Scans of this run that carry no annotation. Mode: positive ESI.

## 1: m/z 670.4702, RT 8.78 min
81.037 , 11.0
87.050 , 13.0
99.086 , 18.3
115.082 , 17.7
117.096 , 62.1
157.109 , 32.3
175.137 , 60.2
186.128 , 39.7
215.146 , 10.9
233.179 , 31.9
255.162 , 10.7
313.202 , 20.5
331.213 , 27.5
371.242 , 19.9
389.253 , 100.0
390.252 , 21.6
429.283 , 13.8
445.281 , 11.8
447.295 , 99.4
448.299 , 25.8
487.323 , 11.3
505.336 , 82.8
506.341 , 26.8
563.378 , 74.1
564.377 , 25.1
621.418 , 34.8
622.420 , 24.6
668.751 , 10.3

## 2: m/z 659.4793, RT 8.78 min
87.049 , 12.3
99.085 , 18.3
108.092 , 22.9
115.080 , 13.5
117.096 , 100.0
133.088 , 9.7
157.110 , 23.7
157.126 , 29.0
175.136 , 68.2
186.129 , 10.5
197.118 , 10.9
233.179 , 33.3
313.203 , 30.9
331.212 , 23.2
371.241 , 13.8
389.254 , 68.0
390.257 , 16.4
447.295 , 78.1
448.297 , 16.9
487.327 , 13.2
503.317 , 10.2
505.335 , 68.5
506.341 , 22.5
563.380 , 51.4
564.380 , 20.2
621.419 , 41.4
622.426 , 18.0
655.760 , 11.3

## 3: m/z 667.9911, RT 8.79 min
87.050 , 12.9
99.084 , 18.3
108.091 , 12.3
115.080 , 21.6
117.096 , 98.9
157.107 , 25.4
157.125 , 26.2
175.136 , 67.2
176.142 , 13.5
186.129 , 35.2
233.179 , 41.3
313.201 , 32.8
331.212 , 43.1
371.244 , 20.5
389.251 , 98.6
390.253 , 14.6
429.283 , 12.2
447.294 , 100.0
448.299 , 22.1
505.336 , 83.1
506.338 , 25.5
563.377 , 47.1
564.379 , 18.8
621.417 , 55.6
622.422 , 16.9
664.427 , 25.4
664.758 , 22.1
665.101 , 15.3

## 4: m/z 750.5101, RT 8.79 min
87.049 , 25.7
99.085 , 37.0
103.046 , 29.1
108.092 , 21.4
115.080 , 42.6
117.095 , 100.0
157.109 , 27.8
157.126 , 42.3
175.137 , 75.4
233.178 , 50.1
313.202 , 28.0
389.254 , 21.5
447.294 , 40.4
463.292 , 27.5
491.287 , 25.0
505.335 , 28.5
549.323 , 20.2
563.384 , 21.4
607.368 , 31.5
637.411 , 20.3
665.407 , 23.8
679.456 , 24.3
711.957 , 52.7
723.445 , 27.9
747.478 , 70.8
747.821 , 96.9
748.149 , 66.1
748.492 , 42.1

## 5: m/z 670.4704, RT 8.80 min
99.086 , 23.0
115.081 , 22.1
117.095 , 93.2
157.108 , 21.4
157.126 , 16.0
175.138 , 45.9
186.129 , 43.9
233.178 , 35.3
313.201 , 32.3
331.213 , 38.6
332.215 , 13.5
371.243 , 25.0
389.253 , 78.1
390.255 , 17.4
429.285 , 12.8
445.277 , 10.7
447.293 , 100.0
448.300 , 25.3
503.322 , 16.5
505.337 , 95.1
506.342 , 26.7
507.342 , 10.0
561.361 , 13.1
563.379 , 80.4
564.381 , 28.2
619.405 , 10.0
621.421 , 57.6
622.425 , 23.8

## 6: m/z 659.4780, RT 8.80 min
81.037 , 11.1
87.049 , 11.9
99.085 , 20.1
108.090 , 17.5
115.079 , 21.1
117.096 , 83.6
157.109 , 14.0
157.127 , 20.3
175.137 , 61.7
186.129 , 16.1
233.178 , 38.9
255.161 , 12.6
313.202 , 22.7
331.210 , 29.1
371.244 , 19.4
389.253 , 74.7
390.257 , 16.9
445.279 , 13.3
447.293 , 100.0
448.297 , 24.7
505.335 , 72.5
506.338 , 21.0
561.362 , 13.0
563.379 , 51.2
564.379 , 13.2
621.420 , 47.0
622.420 , 17.1
655.758 , 12.2

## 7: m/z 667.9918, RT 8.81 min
87.050 , 18.8
99.086 , 26.2
108.091 , 18.3
115.080 , 30.8
117.096 , 92.9
157.109 , 26.2
157.125 , 29.1
175.137 , 76.5
186.128 , 36.2
215.150 , 15.3
233.178 , 46.5
313.200 , 34.1
331.211 , 37.1
371.241 , 24.1
389.252 , 79.4
390.261 , 27.1
447.293 , 100.0
448.298 , 21.3
505.337 , 90.5
506.338 , 29.1
563.377 , 65.2
564.384 , 17.1
610.738 , 14.5
621.418 , 52.5
622.423 , 20.5
664.427 , 36.7
664.760 , 56.4
665.093 , 23.6

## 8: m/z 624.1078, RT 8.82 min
115.080 , 5.0
117.095 , 10.1
133.090 , 4.7
175.138 , 4.1
313.202 , 3.5
331.215 , 3.4
389.255 , 5.7
433.264 , 3.1
437.237 , 4.4
447.293 , 6.8
495.280 , 3.7
505.340 , 6.4
540.008 , 8.9
563.377 , 4.1
611.364 , 3.3
621.412 , 3.7
622.030 , 100.0

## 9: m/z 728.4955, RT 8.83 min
87.050 , 24.6
99.085 , 50.8
108.091 , 20.7
115.080 , 27.5
117.060 , 16.7
117.096 , 100.0
157.109 , 28.1
157.127 , 24.1
175.137 , 70.0
186.127 , 29.7
233.178 , 38.1
313.199 , 16.8
331.214 , 21.5
371.248 , 19.2
389.215 , 34.1
389.251 , 48.7
429.285 , 16.7
447.260 , 34.9
447.295 , 45.6
505.303 , 27.1
505.340 , 32.6
535.348 , 18.7
563.362 , 33.4
621.406 , 26.0
679.438 , 19.5
699.481 , 28.5
699.982 , 24.5
703.796 , 21.2

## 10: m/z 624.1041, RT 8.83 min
87.050 , 4.0
117.095 , 10.5
133.089 , 5.7
175.136 , 7.4
313.201 , 3.1
331.211 , 4.1
389.252 , 6.8
433.266 , 3.7
437.241 , 5.1
447.296 , 7.3
477.991 , 3.6
491.305 , 4.3
505.337 , 8.0
540.009 , 8.9
553.321 , 3.7
563.379 , 3.3
611.364 , 5.9
621.418 , 4.0
622.029 , 100.0

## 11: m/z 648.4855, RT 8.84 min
87.051 , 41.5
89.065 , 14.4
99.085 , 53.0
101.103 , 14.5
103.045 , 15.5
108.091 , 58.4
115.080 , 53.2
117.096 , 100.0
133.092 , 24.3
157.107 , 15.1
157.129 , 46.9
175.136 , 66.8
177.119 , 14.5
233.179 , 30.5
291.222 , 16.1
313.200 , 15.9
371.240 , 13.0
389.246 , 22.5
419.221 , 13.0
447.290 , 15.1
505.339 , 13.4
563.396 , 14.3
621.412 , 13.6
625.407 , 27.7
625.744 , 32.6
626.079 , 22.1
626.416 , 16.9
645.077 , 26.2

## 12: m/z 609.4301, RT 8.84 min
87.048 , 31.4
89.065 , 27.0
99.086 , 36.2
115.080 , 25.0
117.096 , 100.0
133.091 , 65.5
157.108 , 30.1
157.126 , 32.5
175.137 , 81.9
177.115 , 45.8
233.178 , 36.4
313.203 , 42.3
331.210 , 33.8
371.236 , 31.5
389.252 , 79.1
393.211 , 53.8
411.248 , 30.0
437.234 , 24.3
440.273 , 22.7
447.293 , 72.9
451.254 , 26.1
498.313 , 31.8
498.814 , 20.5
505.334 , 76.0
509.304 , 21.4
527.335 , 20.6
563.374 , 48.7
567.340 , 34.0

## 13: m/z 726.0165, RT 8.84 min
87.049 , 30.6
108.091 , 25.2
115.080 , 33.3
117.059 , 32.3
117.095 , 90.1
137.112 , 19.4
157.108 , 24.8
157.126 , 39.6
175.101 , 18.1
175.136 , 100.0
186.127 , 26.3
233.177 , 42.8
313.200 , 18.4
331.216 , 14.3
389.217 , 17.7
389.253 , 27.3
447.262 , 28.6
447.294 , 40.7
505.303 , 23.1
505.337 , 28.2
563.372 , 17.4
621.405 , 19.8
679.426 , 19.2
699.477 , 18.7
703.461 , 19.6
703.793 , 21.6
722.491 , 37.8
722.995 , 23.2

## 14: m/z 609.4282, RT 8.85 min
81.037 , 23.6
87.050 , 28.2
89.066 , 26.7
99.086 , 25.3
115.081 , 31.7
117.096 , 94.4
133.090 , 32.1
157.127 , 26.5
175.137 , 46.4
177.117 , 31.5
233.179 , 28.3
313.203 , 26.5
331.210 , 40.0
371.241 , 21.9
389.252 , 100.0
393.211 , 47.4
440.271 , 40.4
447.297 , 73.3
451.251 , 21.3
469.291 , 23.5
469.796 , 21.4
505.336 , 77.0
509.294 , 32.2
527.331 , 24.0
556.353 , 22.5
563.377 , 51.5
567.335 , 50.0
585.375 , 21.1

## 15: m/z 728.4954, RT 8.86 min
87.048 , 12.4
99.085 , 15.2
108.090 , 20.0
115.080 , 21.0
117.059 , 15.6
117.095 , 100.0
157.108 , 21.4
157.127 , 26.4
166.132 , 14.1
175.137 , 57.0
186.127 , 19.0
233.178 , 23.8
313.199 , 12.2
331.212 , 12.7
389.218 , 16.0
389.254 , 31.2
447.260 , 18.4
447.293 , 37.5
477.299 , 11.6
505.336 , 22.8
506.334 , 11.7
563.376 , 15.6
621.420 , 19.0
674.108 , 12.1
674.443 , 16.5
679.426 , 17.7
699.480 , 16.0
699.981 , 13.1

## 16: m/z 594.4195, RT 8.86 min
87.051 , 28.3
89.065 , 25.6
99.085 , 28.5
115.081 , 41.5
117.095 , 100.0
133.089 , 55.7
157.125 , 28.2
175.137 , 64.7
177.118 , 43.3
233.180 , 32.9
313.202 , 29.3
331.215 , 27.7
349.186 , 38.0
371.242 , 32.5
389.251 , 85.5
393.211 , 29.0
407.226 , 24.0
447.291 , 77.9
448.300 , 20.5
465.268 , 23.8
487.328 , 21.9
505.336 , 60.4
509.290 , 30.9
523.312 , 24.9
563.372 , 40.1
581.347 , 50.1
592.138 , 26.6
592.383 , 31.5

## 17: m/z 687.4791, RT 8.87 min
87.049 , 36.2
89.065 , 43.5
99.086 , 42.3
115.080 , 48.8
117.096 , 100.0
133.090 , 87.5
157.126 , 44.9
175.137 , 45.4
177.116 , 66.6
188.108 , 19.7
233.179 , 27.2
375.238 , 20.4
389.252 , 29.1
391.232 , 18.9
447.290 , 23.4
477.300 , 18.5
505.338 , 18.6
521.331 , 22.9
563.375 , 20.3
629.417 , 32.4
629.760 , 32.2
637.410 , 21.4
653.408 , 19.9
667.428 , 21.9
669.401 , 30.2
681.433 , 27.2
684.114 , 31.5
684.429 , 18.2

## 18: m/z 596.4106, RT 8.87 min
87.050 , 25.4
89.065 , 34.5
99.086 , 47.2
115.080 , 31.4
117.096 , 92.9
133.090 , 34.7
157.126 , 20.2
175.138 , 44.8
233.177 , 20.3
313.201 , 33.2
331.212 , 40.2
349.188 , 50.6
371.242 , 27.7
389.252 , 88.0
390.259 , 24.6
393.210 , 20.3
407.228 , 34.6
447.292 , 100.0
448.299 , 28.4
465.269 , 19.7
476.299 , 27.2
487.325 , 21.1
505.335 , 73.0
506.334 , 22.8
509.290 , 27.5
563.372 , 61.8
567.333 , 23.4
581.353 , 46.6

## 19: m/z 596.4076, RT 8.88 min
87.050 , 25.4
89.064 , 20.7
99.086 , 35.3
115.079 , 24.2
117.096 , 100.0
133.091 , 33.5
157.125 , 35.7
175.136 , 70.4
233.176 , 31.3
255.161 , 20.8
313.199 , 39.5
331.211 , 44.7
349.186 , 34.6
371.244 , 39.6
389.251 , 88.8
407.227 , 42.0
447.291 , 95.3
448.291 , 18.4
465.267 , 21.0
476.305 , 30.0
505.334 , 74.2
506.339 , 25.7
523.309 , 19.8
563.374 , 35.6
564.380 , 25.9
581.351 , 35.6
592.883 , 21.3

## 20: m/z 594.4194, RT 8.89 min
87.050 , 20.8
99.084 , 20.7
117.096 , 63.1
133.092 , 31.6
157.127 , 34.3
175.137 , 66.5
177.116 , 27.8
233.179 , 29.0
313.202 , 48.2
331.208 , 36.4
349.186 , 38.8
371.240 , 23.5
389.252 , 84.7
393.208 , 17.4
407.227 , 21.6
418.257 , 21.3
447.290 , 100.0
465.267 , 23.5
476.299 , 24.0
505.329 , 62.0
523.315 , 35.9
563.370 , 48.0
564.373 , 20.2
581.354 , 48.3
591.385 , 17.1
591.877 , 31.0
592.131 , 36.5
592.381 , 45.8

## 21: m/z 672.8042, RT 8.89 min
89.066 , 5.6
99.085 , 5.1
115.079 , 3.0
117.096 , 7.8
133.091 , 9.2
144.082 , 3.0
157.127 , 5.6
175.138 , 6.2
177.116 , 4.5
233.177 , 3.4
477.306 , 3.6
505.332 , 3.7
623.400 , 3.3
625.369 , 3.5
639.388 , 3.1
669.445 , 16.4
669.769 , 3.5
669.950 , 19.1
670.457 , 100.0
670.961 , 70.0

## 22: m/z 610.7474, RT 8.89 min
87.050 , 44.1
99.085 , 27.8
103.044 , 24.5
115.080 , 35.5
117.096 , 100.0
133.091 , 36.1
157.123 , 20.9
175.137 , 45.1
177.117 , 27.6
233.177 , 29.2
313.201 , 30.0
331.209 , 39.8
371.241 , 32.9
382.229 , 30.8
389.253 , 55.8
390.258 , 30.5
393.216 , 49.4
440.272 , 26.0
447.297 , 53.6
451.253 , 32.2
469.290 , 23.0
498.313 , 32.2
505.337 , 71.4
509.300 , 21.7
527.330 , 20.6
563.378 , 46.4
567.334 , 22.6
609.036 , 40.9

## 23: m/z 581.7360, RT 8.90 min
87.049 , 36.6
89.066 , 30.7
99.085 , 26.8
115.080 , 38.0
117.096 , 86.5
133.090 , 61.8
175.137 , 55.5
233.178 , 26.5
299.142 , 21.0
305.158 , 24.8
313.201 , 32.1
331.214 , 38.2
363.200 , 28.5
389.256 , 66.5
390.257 , 22.0
396.244 , 23.0
407.227 , 20.2
425.263 , 28.8
447.293 , 100.0
448.300 , 25.9
454.285 , 34.7
454.789 , 21.3
483.304 , 26.9
505.334 , 54.3
506.337 , 27.0
537.328 , 23.6
541.354 , 22.7
563.376 , 41.0

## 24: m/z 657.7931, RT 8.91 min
87.049 , 40.2
89.065 , 55.6
99.086 , 41.1
115.080 , 27.4
117.095 , 100.0
133.090 , 64.6
144.082 , 23.9
157.127 , 39.0
175.138 , 60.1
177.116 , 43.5
233.178 , 28.5
349.187 , 23.9
377.218 , 22.8
389.252 , 29.3
407.228 , 20.6
435.257 , 23.0
447.294 , 41.1
449.276 , 21.8
505.333 , 34.0
521.327 , 26.4
535.348 , 21.1
563.383 , 30.6
579.374 , 21.7
593.383 , 20.3
595.371 , 21.6
654.419 , 23.9
654.756 , 32.1
655.426 , 26.9

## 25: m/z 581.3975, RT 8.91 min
87.050 , 39.8
99.085 , 29.9
115.079 , 37.2
117.096 , 100.0
133.091 , 52.8
144.082 , 27.3
157.127 , 33.3
175.138 , 52.8
177.116 , 30.7
186.129 , 31.3
233.178 , 32.3
299.141 , 78.6
305.155 , 27.5
313.204 , 55.2
331.211 , 36.8
363.200 , 44.2
371.242 , 30.6
389.254 , 89.7
407.223 , 26.8
421.244 , 30.3
447.295 , 96.3
454.285 , 31.4
479.284 , 31.3
483.308 , 31.1
505.337 , 95.2
512.833 , 27.7
537.327 , 31.4
563.376 , 47.9

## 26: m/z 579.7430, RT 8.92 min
87.050 , 27.2
89.064 , 21.5
108.091 , 18.2
117.096 , 65.7
133.089 , 47.1
175.137 , 60.1
177.117 , 20.6
186.129 , 31.9
305.162 , 28.1
313.201 , 40.3
331.215 , 49.3
349.188 , 19.7
363.203 , 39.5
371.242 , 27.8
389.254 , 100.0
421.240 , 27.4
425.263 , 33.2
429.290 , 18.7
447.296 , 94.7
448.299 , 23.9
454.286 , 22.3
479.285 , 22.4
483.307 , 27.9
505.337 , 83.1
512.329 , 20.9
537.327 , 39.2
563.380 , 41.8
576.377 , 18.5

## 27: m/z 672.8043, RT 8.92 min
87.049 , 6.7
89.065 , 6.9
99.086 , 6.9
108.091 , 4.2
115.080 , 4.5
117.095 , 11.2
133.090 , 8.5
144.082 , 3.9
157.127 , 5.0
166.095 , 3.9
175.138 , 11.7
233.179 , 5.6
389.252 , 7.1
433.278 , 5.2
447.293 , 7.8
491.315 , 4.1
505.331 , 7.6
535.340 , 4.6
563.372 , 5.5
583.328 , 5.9
593.368 , 4.0
621.420 , 4.1
669.444 , 15.1
669.952 , 14.6
670.457 , 100.0
670.708 , 5.5
670.883 , 3.6
670.958 , 78.7

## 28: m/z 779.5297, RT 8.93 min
87.050 , 21.9
99.085 , 35.0
103.045 , 22.7
108.090 , 39.0
115.080 , 25.3
117.095 , 100.0
157.108 , 30.6
157.127 , 53.2
161.084 , 24.7
175.137 , 78.3
179.102 , 33.1
186.127 , 41.4
215.148 , 20.2
233.180 , 39.7
331.213 , 29.1
371.243 , 20.1
375.204 , 26.6
389.252 , 49.2
433.243 , 39.7
447.296 , 61.2
491.287 , 43.6
505.337 , 39.7
549.326 , 34.1
563.376 , 29.6
607.367 , 37.2
665.407 , 45.1
693.989 , 44.0
723.459 , 45.4

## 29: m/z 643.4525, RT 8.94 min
87.048 , 39.1
89.064 , 38.0
99.086 , 46.8
115.079 , 37.0
117.095 , 100.0
133.090 , 96.4
157.127 , 39.8
175.137 , 55.6
177.117 , 37.2
233.177 , 26.1
305.161 , 24.5
347.206 , 23.2
377.216 , 29.9
389.252 , 25.1
391.235 , 27.3
405.249 , 28.1
419.267 , 25.6
435.260 , 22.3
447.293 , 32.2
449.274 , 22.8
463.288 , 22.9
477.305 , 26.7
505.335 , 22.3
551.338 , 25.8
609.383 , 27.7
623.399 , 25.5
637.412 , 23.9
640.417 , 41.9

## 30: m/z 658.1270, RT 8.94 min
87.048 , 34.9
89.065 , 36.0
99.085 , 44.1
115.080 , 43.2
117.096 , 100.0
133.090 , 64.2
144.082 , 31.1
157.126 , 43.7
166.096 , 29.6
175.138 , 99.3
177.117 , 57.9
233.177 , 26.8
331.215 , 23.7
375.238 , 27.8
389.252 , 56.2
433.274 , 25.3
447.294 , 85.9
481.260 , 24.4
491.315 , 27.8
505.335 , 62.3
539.297 , 25.0
549.360 , 24.5
563.378 , 63.7
597.345 , 25.9
607.403 , 23.5
621.416 , 38.1
655.419 , 38.8
655.939 , 39.1

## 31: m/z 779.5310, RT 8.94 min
99.087 , 18.6
103.044 , 22.4
115.080 , 26.6
117.096 , 100.0
157.108 , 27.8
157.127 , 39.2
175.137 , 68.2
186.128 , 31.6
233.180 , 38.9
313.204 , 20.0
371.243 , 19.8
375.201 , 20.7
389.253 , 41.7
433.242 , 36.9
447.296 , 39.7
491.284 , 29.6
505.338 , 31.8
549.325 , 28.0
563.378 , 24.7
607.370 , 25.5
621.413 , 19.1
665.408 , 28.8
679.458 , 16.3
693.991 , 49.7
699.482 , 22.9
699.982 , 17.5
722.817 , 18.5
723.457 , 34.9

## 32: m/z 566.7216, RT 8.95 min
81.036 , 28.5
99.086 , 26.3
115.080 , 29.1
117.096 , 65.6
133.092 , 76.6
151.088 , 28.7
175.137 , 47.3
177.115 , 26.3
233.179 , 33.0
313.202 , 28.8
319.170 , 44.5
331.213 , 31.3
371.242 , 45.3
374.232 , 38.1
377.211 , 29.1
389.252 , 78.3
403.752 , 24.8
421.244 , 26.2
429.285 , 28.3
432.272 , 30.2
447.295 , 100.0
490.311 , 24.8
493.297 , 32.7
505.332 , 51.1
519.332 , 30.8
551.340 , 44.4
563.379 , 57.6
564.379 , 31.2

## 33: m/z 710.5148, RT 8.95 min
87.050 , 20.0
99.084 , 25.0
115.079 , 24.4
117.096 , 57.2
133.090 , 19.7
157.127 , 22.1
175.136 , 54.7
233.179 , 24.8
375.238 , 11.5
389.252 , 20.9
433.278 , 20.6
447.292 , 28.7
491.323 , 13.4
505.337 , 15.3
563.375 , 16.8
607.404 , 12.2
659.431 , 15.5
659.766 , 12.0
665.446 , 15.9
670.955 , 24.5
671.458 , 11.4
706.969 , 100.0
707.471 , 98.8
707.974 , 38.9
708.129 , 42.5
708.464 , 75.0
708.801 , 37.4
708.971 , 14.3

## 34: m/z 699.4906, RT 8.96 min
81.036 , 12.9
87.049 , 12.6
99.085 , 22.3
115.080 , 17.9
117.096 , 87.1
157.108 , 42.6
157.125 , 24.8
175.137 , 70.8
186.128 , 31.2
215.149 , 13.4
233.179 , 35.0
313.202 , 37.1
331.212 , 38.4
371.243 , 25.2
389.253 , 100.0
390.256 , 15.0
445.279 , 13.1
447.294 , 97.1
448.297 , 24.7
503.322 , 13.4
505.336 , 95.9
506.340 , 26.9
563.375 , 74.1
564.382 , 19.3
621.420 , 66.4
622.421 , 20.9
679.460 , 43.1
680.463 , 17.4

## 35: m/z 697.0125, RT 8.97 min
87.049 , 21.8
99.085 , 20.9
108.091 , 16.1
115.079 , 26.1
117.096 , 100.0
133.091 , 13.7
157.108 , 35.4
157.126 , 38.1
175.137 , 83.3
186.129 , 38.0
233.178 , 64.8
255.159 , 14.7
313.200 , 27.1
331.212 , 38.0
371.242 , 19.3
389.252 , 69.8
390.254 , 13.4
447.295 , 93.3
448.299 , 22.1
505.336 , 77.9
506.337 , 27.9
563.379 , 77.6
564.382 , 19.4
621.420 , 52.6
622.421 , 16.0
679.461 , 42.6
680.466 , 19.8
693.787 , 19.8

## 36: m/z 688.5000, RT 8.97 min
87.049 , 19.9
99.085 , 18.8
108.090 , 20.3
115.081 , 21.0
117.096 , 79.7
157.110 , 26.4
157.125 , 29.5
175.137 , 71.0
186.127 , 21.5
233.178 , 45.0
313.202 , 28.2
331.212 , 28.8
371.243 , 18.0
389.253 , 83.3
390.255 , 17.8
445.277 , 11.6
447.295 , 100.0
448.297 , 24.9
503.319 , 14.1
505.336 , 80.5
506.342 , 21.7
563.378 , 65.1
564.382 , 19.5
619.407 , 12.1
621.417 , 48.8
622.421 , 17.9
679.460 , 37.1
680.461 , 16.1

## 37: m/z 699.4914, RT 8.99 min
99.085 , 23.0
115.081 , 19.0
117.096 , 68.2
133.091 , 17.6
157.109 , 30.6
157.124 , 23.4
175.137 , 59.3
186.128 , 32.0
215.149 , 16.9
233.177 , 26.7
313.201 , 32.8
331.212 , 27.8
371.240 , 20.4
389.254 , 77.5
390.257 , 20.1
429.283 , 13.7
445.279 , 12.9
447.294 , 100.0
448.295 , 29.2
503.317 , 14.0
505.336 , 67.3
506.342 , 19.7
563.378 , 77.9
564.379 , 23.3
621.418 , 56.3
622.420 , 18.9
679.463 , 51.6
680.466 , 15.2

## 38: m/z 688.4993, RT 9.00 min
87.050 , 15.1
99.085 , 27.5
108.091 , 22.5
115.080 , 33.6
117.095 , 100.0
133.091 , 19.4
157.109 , 26.2
157.126 , 38.2
175.137 , 73.9
177.118 , 14.1
186.127 , 21.4
233.178 , 43.5
255.158 , 12.5
313.200 , 29.1
331.212 , 36.3
371.243 , 19.0
389.253 , 75.4
390.256 , 17.7
445.282 , 13.3
447.294 , 94.1
448.296 , 23.9
505.335 , 72.5
506.337 , 21.9
563.377 , 61.4
564.379 , 21.5
621.418 , 61.0
622.423 , 17.7
679.463 , 46.9

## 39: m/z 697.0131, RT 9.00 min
87.049 , 10.6
99.086 , 16.5
115.080 , 15.1
117.096 , 62.7
133.090 , 12.9
157.110 , 19.3
157.126 , 22.6
175.137 , 49.7
186.128 , 24.2
233.178 , 26.8
313.199 , 13.0
331.211 , 20.5
371.241 , 11.6
389.253 , 44.6
447.293 , 52.5
448.297 , 15.4
505.335 , 46.8
506.340 , 15.2
563.379 , 34.0
564.384 , 12.2
621.419 , 35.9
679.463 , 27.9
680.468 , 11.9
693.456 , 73.6
693.788 , 100.0
694.125 , 65.9
694.455 , 29.6
694.793 , 14.8

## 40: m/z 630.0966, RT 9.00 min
99.085 , 13.2
117.096 , 33.3
133.091 , 19.7
175.136 , 18.0
223.068 , 60.5
224.066 , 13.1
225.047 , 18.0
281.053 , 11.0
285.014 , 28.3
299.064 , 43.6
300.064 , 13.5
313.203 , 11.1
331.213 , 11.5
355.072 , 100.0
356.072 , 34.9
357.071 , 18.5
359.030 , 24.3
371.104 , 29.8
389.253 , 22.2
393.212 , 16.5
447.293 , 29.3
505.336 , 24.5
527.328 , 11.0
563.376 , 19.7
567.336 , 14.0
621.421 , 14.8
625.378 , 14.5
628.406 , 12.1

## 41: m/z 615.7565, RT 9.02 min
87.049 , 38.0
89.065 , 38.3
99.085 , 42.6
115.080 , 49.1
117.095 , 100.0
133.091 , 80.5
157.126 , 57.2
175.137 , 64.1
177.116 , 28.8
233.181 , 31.3
313.204 , 35.9
331.210 , 41.4
349.185 , 29.6
355.072 , 28.6
356.076 , 28.3
357.072 , 29.7
371.241 , 27.7
389.252 , 85.0
393.211 , 45.1
407.226 , 26.5
418.257 , 31.6
447.291 , 98.6
451.254 , 26.2
505.332 , 64.5
509.293 , 33.8
563.375 , 57.5
567.333 , 30.0
581.353 , 40.5

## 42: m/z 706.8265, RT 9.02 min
87.049 , 49.4
89.065 , 44.0
99.085 , 52.1
115.081 , 33.5
117.095 , 100.0
133.090 , 78.9
157.126 , 45.0
166.095 , 21.0
175.138 , 73.1
177.117 , 56.4
221.143 , 21.6
233.177 , 37.9
291.218 , 21.8
349.185 , 20.0
361.223 , 21.6
363.203 , 26.5
419.261 , 32.1
433.270 , 23.0
535.341 , 23.6
565.355 , 20.3
593.384 , 20.9
649.099 , 36.1
653.405 , 25.2
667.430 , 21.2
670.457 , 24.1
681.440 , 21.8
695.455 , 21.0
703.794 , 20.0

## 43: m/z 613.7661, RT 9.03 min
87.050 , 29.0
89.066 , 23.5
99.085 , 31.2
115.080 , 27.5
117.096 , 90.4
133.090 , 38.9
175.137 , 76.7
177.117 , 31.4
223.067 , 34.8
233.178 , 34.9
285.014 , 47.9
299.065 , 26.7
313.202 , 26.0
331.211 , 24.2
349.186 , 35.3
355.072 , 100.0
356.072 , 37.4
359.032 , 28.5
389.250 , 63.2
407.230 , 27.7
447.290 , 87.5
476.300 , 25.5
505.333 , 72.9
523.310 , 23.7
563.375 , 37.9
581.352 , 35.2
611.390 , 30.9
611.895 , 25.5

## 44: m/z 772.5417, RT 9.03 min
87.049 , 36.4
99.086 , 41.7
108.091 , 24.5
115.081 , 45.0
117.096 , 100.0
147.106 , 20.6
157.108 , 30.8
157.127 , 52.0
172.113 , 23.0
175.137 , 86.6
186.128 , 49.1
233.179 , 40.0
361.220 , 35.1
389.252 , 55.3
419.263 , 45.0
447.293 , 62.8
477.304 , 46.2
505.335 , 49.4
535.347 , 46.3
563.378 , 42.6
593.388 , 51.7
621.419 , 30.2
651.430 , 52.8
652.430 , 21.2
709.471 , 49.2
710.479 , 23.1
767.517 , 41.0
769.497 , 20.6

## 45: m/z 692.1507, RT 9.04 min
87.049 , 25.3
89.065 , 27.1
99.085 , 39.5
115.081 , 37.8
117.095 , 100.0
133.090 , 59.6
144.080 , 22.7
157.127 , 41.3
175.137 , 69.0
177.115 , 35.5
233.178 , 29.7
313.203 , 17.2
331.210 , 21.5
371.241 , 18.8
389.253 , 54.2
393.211 , 18.2
447.294 , 74.5
449.274 , 17.5
505.334 , 52.7
506.339 , 17.5
563.377 , 47.6
579.369 , 18.2
609.383 , 17.9
621.420 , 26.8
679.458 , 27.3
688.786 , 28.9
689.115 , 25.0
689.448 , 18.6

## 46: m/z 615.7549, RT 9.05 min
87.049 , 24.7
89.065 , 22.9
99.085 , 30.7
117.096 , 91.1
133.091 , 45.0
157.106 , 23.1
157.126 , 25.0
175.137 , 55.8
177.115 , 23.8
233.178 , 31.0
313.202 , 37.4
331.207 , 47.3
349.185 , 44.1
371.240 , 28.3
389.252 , 76.9
390.254 , 23.6
407.227 , 30.2
418.255 , 41.2
418.760 , 19.0
447.293 , 100.0
448.294 , 28.4
465.266 , 19.6
476.297 , 26.6
505.334 , 96.6
506.335 , 18.6
534.341 , 27.2
563.376 , 62.3
581.352 , 27.6

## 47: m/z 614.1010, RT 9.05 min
99.086 , 26.8
115.081 , 28.1
117.096 , 88.7
133.091 , 39.1
157.108 , 25.7
157.127 , 30.6
175.138 , 54.3
177.117 , 25.6
233.177 , 41.5
313.202 , 42.2
331.210 , 38.3
349.184 , 52.6
355.073 , 38.6
371.242 , 28.5
389.250 , 84.8
390.259 , 25.3
407.224 , 31.2
418.256 , 35.2
447.291 , 100.0
465.272 , 25.2
476.298 , 23.9
505.334 , 83.6
523.306 , 30.6
534.337 , 25.8
563.375 , 64.5
581.352 , 45.4
610.736 , 34.8
611.394 , 35.1

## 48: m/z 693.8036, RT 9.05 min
87.049 , 46.0
89.065 , 42.8
99.085 , 51.1
115.080 , 36.4
117.096 , 100.0
133.090 , 82.8
144.081 , 36.0
157.127 , 40.1
166.095 , 35.2
175.137 , 70.3
177.116 , 37.6
233.177 , 44.4
349.185 , 33.7
389.253 , 40.3
393.209 , 23.8
405.248 , 26.7
433.272 , 26.2
447.292 , 54.9
469.289 , 23.2
477.300 , 23.6
491.311 , 23.7
505.332 , 48.8
563.375 , 40.7
565.352 , 25.9
593.389 , 24.0
621.418 , 32.6
639.400 , 24.6
651.422 , 23.6

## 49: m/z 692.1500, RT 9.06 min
87.049 , 29.7
89.065 , 36.4
99.086 , 40.1
115.080 , 47.3
117.095 , 100.0
133.090 , 64.1
144.080 , 21.5
157.126 , 30.8
175.137 , 74.5
177.116 , 33.8
188.109 , 23.5
233.178 , 31.1
313.200 , 25.6
371.240 , 21.7
389.252 , 57.6
391.232 , 22.3
393.212 , 23.2
419.263 , 26.8
447.293 , 66.5
448.298 , 22.7
505.330 , 38.5
506.339 , 20.8
563.375 , 45.4
621.422 , 34.5
679.459 , 31.4
688.444 , 23.1
688.781 , 41.3
689.118 , 29.4

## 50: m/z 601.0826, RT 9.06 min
87.050 , 29.7
89.065 , 33.8
99.086 , 24.8
117.096 , 100.0
133.090 , 46.9
157.107 , 22.0
157.126 , 27.5
175.137 , 54.2
233.180 , 40.0
313.202 , 33.0
331.213 , 30.6
363.202 , 35.1
371.243 , 24.8
389.254 , 63.6
390.256 , 22.7
396.242 , 20.6
421.244 , 22.6
425.266 , 38.2
447.295 , 86.0
448.297 , 22.0
454.283 , 35.8
483.307 , 29.0
505.339 , 53.0
512.324 , 18.8
523.312 , 19.5
537.322 , 28.4
563.380 , 34.7
595.365 , 38.5

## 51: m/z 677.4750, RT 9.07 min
87.049 , 45.1
89.065 , 48.4
99.086 , 49.3
115.080 , 56.2
117.095 , 100.0
133.090 , 73.6
144.081 , 25.5
157.127 , 38.5
175.138 , 60.8
177.116 , 29.9
233.176 , 31.8
377.218 , 24.1
389.251 , 22.7
419.260 , 25.1
447.292 , 22.5
449.274 , 27.8
505.332 , 31.3
507.320 , 22.4
521.328 , 22.8
581.354 , 23.6
593.388 , 23.9
637.413 , 28.2
639.388 , 27.1
651.430 , 27.9
653.409 , 26.8
674.105 , 26.1
674.442 , 27.2
674.766 , 23.4

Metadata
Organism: Mus musculus
Mass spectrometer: impact
Study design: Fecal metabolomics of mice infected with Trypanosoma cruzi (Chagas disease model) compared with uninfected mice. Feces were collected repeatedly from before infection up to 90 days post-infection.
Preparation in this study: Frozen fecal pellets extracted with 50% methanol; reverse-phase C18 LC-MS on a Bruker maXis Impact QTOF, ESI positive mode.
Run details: infection phase: post; treatment: Trypanosoma cruzi infection (CL+Luc); health: Chagas disease (infected); material: feces; time: day 28 post-infection; method: LC-MS C18 positive ESI, maXis Impact; latitude and longitude as deposited: 32.84 N, 117.26 W; extract: 50% methanol
Repository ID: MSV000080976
